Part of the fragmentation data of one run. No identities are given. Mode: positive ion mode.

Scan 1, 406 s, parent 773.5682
707.490 / 1000
773.558 / 421
708.487 / 317
709.492 / 201
679.428 / 111
183.209 / 110
315.289 / 98
309.188 / 90
177.114 / 89
549.408 / 85
591.358 / 85
221.135 / 82
265.167 / 79
271.251 / 77

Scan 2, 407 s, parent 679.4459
679.438 / 1000
677.476 / 136
635.403 / 61
591.358 / 32
596.261 / 27
318.211 / 19
299.146 / 18
332.139 / 18
362.726 / 17
95.082 / 16
145.106 / 16
403.226 / 16
385.255 / 15
406.762 / 15

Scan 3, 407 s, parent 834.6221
834.614 / 1000
831.468 / 683
832.460 / 410
765.537 / 237
349.247 / 217
587.458 / 217
659.359 / 213
723.446 / 213
576.266 / 203
755.938 / 200
408.860 / 180
556.313 / 177
135.111 / 173
370.063 / 173

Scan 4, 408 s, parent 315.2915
233.065 / 1000
207.053 / 606
145.017 / 577
277.094 / 489
226.106 / 445
139.049 / 387
183.074 / 387
245.094 / 380
234.082 / 365
161.070 / 350
274.186 / 350
313.275 / 328
206.122 / 314
252.115 / 314

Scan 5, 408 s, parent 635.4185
635.411 / 1000
633.447 / 151
591.376 / 62
592.375 / 35
500.028 / 22
384.244 / 21
340.220 / 21
152.083 / 20
362.225 / 18
131.048 / 17
341.229 / 17
584.147 / 17
171.035 / 16
535.298 / 16

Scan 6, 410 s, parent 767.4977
767.488 / 1000
765.529 / 460
723.456 / 116
175.098 / 101
362.237 / 88
311.256 / 83
508.331 / 73
191.135 / 71
120.987 / 70
363.094 / 66
508.224 / 66
700.021 / 66
591.359 / 64
262.131 / 63

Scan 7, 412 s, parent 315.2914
189.042 / 1000
233.073 / 888
274.193 / 526
277.093 / 509
139.052 / 483
161.057 / 457
205.092 / 440
313.261 / 440
151.015 / 422
145.017 / 388
272.978 / 388
259.081 / 379
182.074 / 371
231.047 / 354

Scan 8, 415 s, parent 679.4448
679.441 / 1000
677.476 / 920
537.211 / 49
136.922 / 47
559.205 / 44
269.128 / 43
283.167 / 41
611.573 / 41
233.069 / 41
583.028 / 41
277.098 / 40
645.429 / 39
648.188 / 38
177.119 / 37

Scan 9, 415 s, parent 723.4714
723.464 / 1000
721.503 / 417
679.438 / 54
720.461 / 47
233.066 / 43
603.382 / 41
434.890 / 40
512.198 / 39
441.292 / 37
626.259 / 36
386.053 / 35
644.444 / 35
698.622 / 35
428.275 / 34

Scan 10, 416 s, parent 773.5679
707.492 / 1000
708.494 / 781
773.569 / 277
756.357 / 208
769.497 / 201
217.159 / 158
723.461 / 136
747.395 / 125
724.446 / 123
770.496 / 123
363.239 / 113
177.112 / 108
492.880 / 108
541.774 / 106

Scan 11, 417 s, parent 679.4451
679.442 / 1000
677.480 / 726
587.265 / 64
635.405 / 64
362.227 / 58
347.144 / 56
503.318 / 56
636.406 / 54
384.229 / 52
463.250 / 50
274.173 / 48
402.264 / 47
639.451 / 46
109.032 / 46

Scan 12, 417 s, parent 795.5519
795.545 / 1000
340.204 / 69
346.014 / 67
333.651 / 66
252.140 / 64
663.458 / 60
707.499 / 60
683.528 / 59
384.241 / 58
100.048 / 57
301.178 / 57
694.384 / 57
257.979 / 54
308.174 / 54

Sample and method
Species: Cyanobacteria
Instrument: maXis
Preparation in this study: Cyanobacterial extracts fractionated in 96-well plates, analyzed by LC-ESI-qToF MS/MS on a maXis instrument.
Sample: method: LC-ESI-qToF MS/MS, maXis
Project: Cyanobacteria
MassIVE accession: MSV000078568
